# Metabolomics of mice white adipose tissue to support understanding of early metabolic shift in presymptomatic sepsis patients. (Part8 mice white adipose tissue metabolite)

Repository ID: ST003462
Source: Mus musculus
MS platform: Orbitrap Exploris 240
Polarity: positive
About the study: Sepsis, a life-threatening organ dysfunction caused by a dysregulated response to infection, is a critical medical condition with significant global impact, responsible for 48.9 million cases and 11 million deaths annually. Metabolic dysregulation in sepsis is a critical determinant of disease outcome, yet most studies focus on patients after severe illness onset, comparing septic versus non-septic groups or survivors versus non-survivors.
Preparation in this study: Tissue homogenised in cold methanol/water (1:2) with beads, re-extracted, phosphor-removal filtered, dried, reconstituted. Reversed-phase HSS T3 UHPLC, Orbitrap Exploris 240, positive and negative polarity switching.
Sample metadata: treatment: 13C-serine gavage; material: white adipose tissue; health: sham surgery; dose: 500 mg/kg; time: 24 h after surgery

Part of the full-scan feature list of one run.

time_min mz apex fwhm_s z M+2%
9.83 213.160 7.6e4 12 - -
9.83 326.147 7.1e4 9 - -
9.83 148.097 6.9e4 4 - -
9.83 700.427 5.2e4 3 - -
9.84 339.214 1.0e5 3 - -
9.84 144.066 9.1e4 5 - -
9.84 131.070 6.9e4 7 - -
9.84 572.432 6.5e4 3 - -
9.84 289.274 5.7e4 5 - -
9.85 87.078 3.2e5 11 - -
9.85 299.221 1.3e5 3 - -
9.85 624.236 8.5e4 22 - -
9.85 354.270 7.8e4 78 - -
9.85 313.178 6.3e4 6 - -
9.87 383.141 2.9e5 4 - -
9.87 214.216 2.2e5 4 - -
9.87 240.232 1.1e5 5 - -
9.87 242.248 7.2e4 3 - -
9.87 237.148 6.0e4 5 - -
9.87 215.126 5.8e4 7 - -
9.88 571.931 1.6e5 20 - -
9.88 700.261 5.4e4 4 - -
9.89 301.237 1.2e5 4 - -
9.89 230.183 7.4e4 28 - -
9.90 315.253 8.7e4 6 - -
9.90 315.134 8.3e4 18 - -
9.90 532.710 7.0e4 11 - -
9.90 365.303 6.1e4 9 - -
9.91 289.237 2.1e5 5 - -
9.91 311.219 1.4e5 5 - -
9.91 233.190 9.4e4 11 - -
9.91 85.101 8.3e4 11 - -
9.91 380.337 7.9e4 7 - -
9.91 193.143 7.7e4 14 - -
9.92 571.429 2.4e5 20 - -
9.92 513.387 1.1e5 11 - -
9.92 609.881 8.8e4 4 - -
9.92 355.246 8.6e4 4 - -
9.92 535.335 8.2e4 18 - -
9.92 293.209 7.8e4 6 - -
9.92 528.768 7.5e4 13 - -
9.92 347.125 7.4e4 12 - -
9.92 526.431 7.0e4 10 - -
9.92 177.956 7.0e4 3 - -
9.92 172.170 6.9e4 4 - -
9.92 564.359 6.6e4 7 - -
9.93 314.269 8.9e4 3 - -
9.93 287.269 7.5e4 9 - -
9.93 256.300 6.9e4 8 - -
9.94 380.301 8.6e4 12 - -
9.94 469.296 8.0e4 7 - -
9.94 207.174 7.7e4 5 - -
9.95 285.242 3.2e5 11 - -
9.95 412.378 2.1e5 5 - -
9.95 127.112 1.4e5 7 - -
9.95 356.352 1.3e5 3 - -
9.95 291.195 8.2e4 82 - -
9.95 257.247 7.9e4 12 - -
9.95 88.022 7.3e4 7 - -
9.95 284.266 6.3e4 6 - -
9.96 243.195 1.7e5 10 - -
9.96 276.290 1.6e5 3 - -
9.96 614.448 1.3e5 4 1 -
9.96 356.247 7.8e4 3 - -
9.96 333.264 7.4e4 3 - -
9.96 242.284 6.9e4 3 - -
9.96 150.112 6.1e4 11 - -
9.98 329.211 2.0e5 4 - -
9.98 570.421 1.2e5 4 - -
9.98 237.221 9.5e4 13 - -
9.98 89.085 8.0e4 39 - -
9.98 213.160 6.7e4 4 - -
9.98 190.988 6.1e4 5 - -
9.98 196.126 5.7e4 6 - -
9.99 371.101 3.6e5 4 - -
9.99 445.120 2.7e5 3 1 -
9.99 223.064 1.9e5 4 - -
9.99 568.340 1.3e5 3 - -
9.99 438.343 1.2e5 3 - -
9.99 154.123 6.5e4 14 - -
9.99 229.143 6.5e4 10 - -
9.99 103.075 6.2e4 16 - -
9.99 570.457 5.5e4 5 - -
10.00 480.157 2.9e5 4 1 -
10.00 297.082 2.7e5 4 - -
10.00 167.055 1.4e5 3 - -
10.00 482.369 1.3e5 3 - -
10.00 526.395 1.2e5 3 1 -
10.00 517.778 7.9e4 4 - -
10.00 270.279 6.6e4 8 - -
10.00 804.490 6.5e4 16 - -
10.00 454.767 5.9e4 5 - -
10.01 253.180 1.0e5 43 - -
10.01 285.206 7.8e4 16 - -
10.01 716.437 7.5e4 47 - -
10.01 129.048 6.5e4 19 - -
10.01 135.102 6.3e4 6 - -
10.01 446.801 6.0e4 6 - -
10.01 265.253 5.6e4 7 - -
10.02 587.868 8.0e4 4 - -
10.02 261.242 7.2e4 5 - -
10.02 282.204 6.6e4 8 - -
10.02 106.086 6.4e4 7 - -
10.02 479.371 6.4e4 13 - -
10.02 119.086 6.3e4 22 - -
10.02 67.054 5.5e4 8 - -
10.03 129.055 9.8e4 60 - -
10.03 637.469 7.0e4 6 - -
10.03 313.310 6.7e4 22 - -
10.04 542.321 4.3e5 4 - -
10.04 367.251 1.7e5 4 - -
10.04 400.342 1.6e5 5 - -
10.04 287.149 8.0e4 130 - -
10.04 237.185 6.7e4 36 - -
10.05 353.230 3.1e5 9 - -
10.05 294.240 2.8e5 4 - -
10.05 358.241 1.3e5 9 - -
10.05 359.243 1.0e5 127 - -
10.05 287.269 6.9e4 14 - -
10.05 672.410 6.5e4 7 - -
10.05 684.296 6.3e4 3 - -
10.06 136.990 8.4e4 64 - -
10.06 355.286 8.1e4 7 - -
10.06 153.127 6.8e4 8 - -
10.06 172.170 6.5e4 9 - -
10.06 284.267 6.0e4 3 - -
10.07 398.233 1.0e5 3 - -
10.07 85.101 8.8e4 9 - -
10.07 257.248 7.7e4 5 - -
10.07 143.107 7.5e4 17 - -
10.07 427.378 6.4e4 5 - -
10.09 315.134 8.4e4 23 - -
10.09 103.050 7.7e4 20 - -
10.10 549.416 2.4e5 18 2 -
10.10 309.240 1.2e5 30 - -
10.10 177.956 6.8e4 10 - -
10.11 193.143 7.9e4 23 - -
10.11 313.178 6.5e4 9 - -
10.12 348.275 1.0e5 9 - -
10.12 197.117 6.8e4 10 - -
10.12 301.237 6.7e4 4 - -
10.12 517.779 6.5e4 5 - -
10.12 513.417 5.8e4 10 - -
10.13 174.962 8.4e4 30 - -
10.13 207.174 7.0e4 9 - -
10.13 192.008 6.9e4 20 - -
10.13 135.102 6.2e4 9 - -
10.13 184.133 5.8e4 10 - -
10.13 150.112 5.8e4 3 - -
10.14 360.362 2.1e5 4 - -
10.14 215.126 6.7e4 11 - -
10.14 336.311 6.5e4 14 - -
10.14 514.789 6.3e4 9 - -
10.14 328.012 5.7e4 8 - -
10.15 84.044 9.1e4 24 - -
10.15 139.075 9.1e4 25 - -
10.15 319.284 9.0e4 12 - -
10.15 239.200 7.8e4 3 - -
10.15 469.361 7.6e4 7 - -
10.15 361.222 7.6e4 7 - -
10.15 532.710 7.3e4 7 - -
10.15 225.185 6.8e4 19 - -
10.15 237.221 6.8e4 6 - -
10.15 97.101 6.4e4 9 - -
10.16 250.214 2.2e5 3 - -
10.16 296.899 1.0e5 43 - -
10.16 653.406 7.7e4 5 - -
10.16 526.431 6.6e4 8 - -
10.16 196.126 5.9e4 3 - -
10.17 337.272 8.2e4 18 - -
10.17 518.813 7.8e4 9 - -
10.17 454.767 6.8e4 7 - -
10.17 88.022 6.6e4 5 - -
10.17 185.154 6.5e4 11 - -
10.17 365.303 5.8e4 6 - -
10.18 472.780 9.0e4 62 - -
10.18 570.458 6.3e4 11 - -
10.18 256.300 6.1e4 12 - -
10.18 106.086 6.1e4 5 - -
10.19 313.274 4.8e5 12 1 -
10.19 321.240 1.2e5 12 - -
10.19 246.243 6.0e4 14 - -
10.21 131.070 8.2e4 36 - -
10.22 168.102 7.0e4 4 - -
10.22 148.097 5.6e4 4 - -
10.23 326.147 6.8e4 14 - -
10.23 394.352 6.2e4 5 - -
10.24 387.322 1.2e5 3 - -
10.24 542.426 8.1e4 3 - -
10.24 684.203 6.3e4 18 - -
10.24 158.962 6.3e4 6 - -
10.24 88.087 5.6e4 4 - -
10.25 469.296 6.9e4 14 - -
10.25 628.382 5.3e4 5 - -
10.26 400.274 9.7e4 3 - -
10.26 198.185 9.2e4 65 - -
10.26 528.768 8.4e4 36 - -
10.26 103.075 6.6e4 4 - -
10.26 239.200 6.6e4 5 - -
10.26 624.237 6.6e4 13 - -
10.27 320.316 2.5e5 4 - -
10.27 303.289 2.2e5 4 - -
10.27 383.246 1.1e5 4 - -
10.27 609.881 8.1e4 15 - -
10.27 601.374 7.1e4 13 - -
10.27 343.296 6.8e4 15 - -
10.27 319.284 6.8e4 6 - -
10.27 158.118 5.6e4 6 - -
10.27 75.100 5.6e4 9 - -
10.28 385.154 4.3e5 3 - -
10.28 311.295 1.5e5 8 - -
10.28 326.269 1.4e5 10 - -
10.28 111.080 1.0e5 25 - -
10.28 482.405 9.3e4 51 - -
10.28 380.337 9.1e4 32 - -
10.28 268.227 7.9e4 20 - -
10.28 481.817 7.7e4 29 - -
10.28 507.793 7.0e4 12 - -
10.28 230.890 6.7e4 6 - -
10.28 300.290 6.5e4 4 - -
10.28 254.248 5.9e4 5 - -
10.29 283.263 3.4e5 165 1 -
10.29 394.214 1.9e5 4 - -
10.29 305.269 1.6e5 5 - -
10.29 380.301 9.1e4 11 - -
10.29 408.230 9.0e4 3 - -
10.29 193.122 7.8e4 74 - -
10.29 207.174 7.7e4 5 - -
10.29 678.479 7.5e4 4 - -
10.29 518.813 6.6e4 11 - -
10.30 325.235 2.4e5 5 - -
10.30 527.403 1.7e5 18 2 -
10.30 303.253 1.0e5 3 - -
10.30 590.427 9.3e4 8 - -
10.30 281.210 8.7e4 5 - -
10.30 253.143 7.6e4 19 - -
10.30 257.247 6.8e4 10 - -
10.32 115.038 1.3e5 4 - -
10.32 135.080 9.3e4 5 - -
10.32 546.400 7.8e4 9 - -
10.32 479.371 7.2e4 5 - -
10.32 152.969 6.7e4 16 - -
10.32 142.123 6.4e4 16 - -
10.32 335.279 6.0e4 5 - -
10.33 634.453 7.1e4 5 - -
10.35 370.295 2.0e5 10 - -
10.35 399.272 1.1e5 7 - -
10.35 579.362 7.6e4 9 - -
10.35 544.341 5.8e4 3 - -
10.35 336.311 5.6e4 5 - -
10.36 237.221 9.9e4 20 - -
10.36 570.458 7.9e4 5 - -
10.36 113.096 7.9e4 20 - -
10.36 125.032 7.6e4 22 - -
10.36 532.710 7.1e4 15 - -
10.36 206.988 5.9e4 5 - -
10.36 365.303 5.7e4 10 - -
10.37 694.496 1.4e5 78 - -
10.37 115.039 1.4e5 23 - -
10.37 163.075 8.3e4 30 - -
10.37 326.147 7.9e4 17 - -
10.37 98.079 7.8e4 38 - -
10.37 244.227 6.9e4 15 - -
10.37 632.277 6.7e4 9 - -
10.37 225.185 5.5e4 5 - -
10.38 318.264 8.7e4 18 - -
10.38 267.231 8.0e4 86 - -
10.38 129.048 7.0e4 9 - -
10.39 229.143 7.6e4 5 - -
10.39 455.288 5.6e4 7 - -
10.40 520.339 4.8e5 5 1 -
10.40 458.347 1.0e5 5 - -
10.40 502.374 9.5e4 8 - -
10.40 337.272 8.5e4 16 - -
10.40 67.054 7.6e4 12 - -
10.40 679.342 5.9e4 6 - -
10.41 414.321 1.0e5 9 - -
10.41 321.240 8.0e4 4 - -
10.41 97.101 8.0e4 33 - -
10.41 230.183 6.9e4 14 - -
10.41 513.417 6.4e4 6 - -
10.41 184.133 6.0e4 11 - -
10.41 199.133 5.9e4 5 - -
10.43 463.342 9.2e4 8 - -
10.43 350.326 6.0e4 5 - -
10.43 328.012 5.5e4 7 - -
10.44 265.253 7.7e4 24 - -
10.44 103.075 7.4e4 7 - -
10.45 441.330 9.2e4 9 - -
10.45 200.164 7.5e4 8 - -
10.45 337.932 6.4e4 5 - -
10.45 446.802 6.1e4 10 - -
10.45 133.959 5.8e4 6 - -
10.45 135.102 5.5e4 10 - -
10.46 85.101 7.7e4 19 - -
10.46 154.123 6.5e4 7 - -
10.46 485.356 6.4e4 7 - -
10.46 431.777 5.7e4 9 - -
10.46 347.125 5.6e4 11 - -
10.47 444.299 4.2e5 5 1 -
10.47 449.254 3.7e5 5 1 -
10.47 371.101 3.2e5 5 1 -
10.47 487.210 2.7e5 5 - -
10.47 347.315 1.9e5 5 - -
10.47 192.008 6.5e4 5 - -
10.48 403.128 7.5e4 3 - -
10.49 776.572 1.1e5 7 - -
10.49 477.301 1.0e5 23 - -
10.49 491.309 7.8e4 22 - -
10.49 249.206 7.6e4 36 - -
10.49 70.073 7.2e4 4 - -
10.49 415.211 6.8e4 30 - -
10.49 150.112 6.0e4 13 - -
10.49 352.306 5.4e4 5 - -
10.50 732.547 1.6e5 6 1 -
10.50 505.892 9.0e4 9 - -
10.50 570.458 7.1e4 9 - -
10.50 397.271 6.2e4 13 - -
10.50 744.453 5.4e4 6 - -
10.51 228.232 4.2e5 6 1 -
10.51 399.347 8.3e4 16 - -
10.51 549.416 7.6e4 5 - -
10.51 268.227 6.1e4 5 - -
10.51 230.890 6.1e4 3 - -
10.51 440.268 6.0e4 13 - -
10.51 75.811 5.5e4 7 - -
10.52 103.050 6.9e4 14 - -
10.52 177.956 6.8e4 12 - -
10.54 689.525 1.0e5 9 - -
10.54 148.097 6.8e4 24 - -
10.54 143.107 5.7e4 4 - -
10.55 314.269 1.5e5 5 - -
10.55 543.842 8.0e4 5 - -
10.55 760.463 7.8e4 20 - -
10.55 269.211 7.6e4 39 - -
10.55 160.982 5.1e4 5 - -
10.56 505.390 1.4e5 21 - -
10.56 804.490 8.1e4 13 - -
10.56 454.767 7.3e4 20 - -
10.56 207.174 6.3e4 7 - -
10.57 644.494 3.5e5 6 1 -
10.57 327.253 7.0e4 3 - -
10.57 261.221 6.3e4 3 - -
10.58 89.964 6.9e4 15 - -
10.59 600.468 4.7e5 5 - -
10.59 719.704 1.0e5 10 - -
10.59 533.341 8.1e4 10 - -
10.59 207.159 7.4e4 21 - -
10.59 653.407 7.3e4 17 - -
10.59 313.310 6.9e4 23 - -
10.59 518.813 6.4e4 10 - -
10.60 379.238 4.6e5 5 1 -
10.60 515.262 3.7e5 5 1 -
10.60 362.211 1.8e5 5 - -
10.60 531.237 1.4e5 4 - -
10.60 391.342 1.3e5 5 - -
10.60 631.392 1.0e5 32 - -
10.60 384.193 9.6e4 3 - -
10.60 624.237 6.8e4 16 - -
10.61 493.281 3.1e5 5 1 -
10.61 250.086 2.9e5 5 - -
10.61 241.216 2.1e5 6 - -
10.61 557.445 1.6e5 6 - -
10.61 413.324 1.0e5 4 - -
10.61 119.086 9.3e4 34 - -
10.61 67.054 9.1e4 8 - -
10.62 463.343 7.5e4 6 - -
10.62 609.881 6.3e4 9 - -
10.63 512.416 5.3e5 6 - -
10.63 173.117 2.4e5 11 - -
10.63 572.453 1.0e5 3 - -
10.63 441.330 8.9e4 4 - -
10.63 315.134 7.9e4 35 - -
10.63 237.221 7.6e4 12 - -
10.63 163.075 7.5e4 9 - -
10.63 361.222 7.3e4 30 - -
10.63 93.070 7.2e4 6 - -
10.63 154.123 7.1e4 3 - -
10.63 143.070 7.0e4 5 - -
10.63 142.123 6.6e4 7 - -
10.64 194.115 5.6e5 6 - -
10.64 155.107 5.4e5 7 - -
10.64 188.128 2.5e5 7 - -
10.64 352.246 1.2e5 5 - -
10.64 771.476 1.2e5 5 2 -
10.64 361.306 9.3e4 3 - -
10.64 187.133 9.2e4 47 - -
10.64 109.065 8.3e4 42 - -
10.64 346.276 7.2e4 3 - -
10.64 481.817 7.0e4 14 - -
10.64 191.143 5.5e4 5 - -
10.64 369.384 5.5e4 9 - -
10.66 468.389 4.9e5 10 1 -
10.66 341.209 2.8e5 4 - -
10.66 320.279 2.1e5 3 - -
10.66 211.206 1.3e5 5 - -
10.66 189.112 1.2e5 11 - -
10.66 535.335 1.1e5 16 - -
10.66 135.080 1.0e5 10 - -
10.66 336.311 7.5e4 12 - -
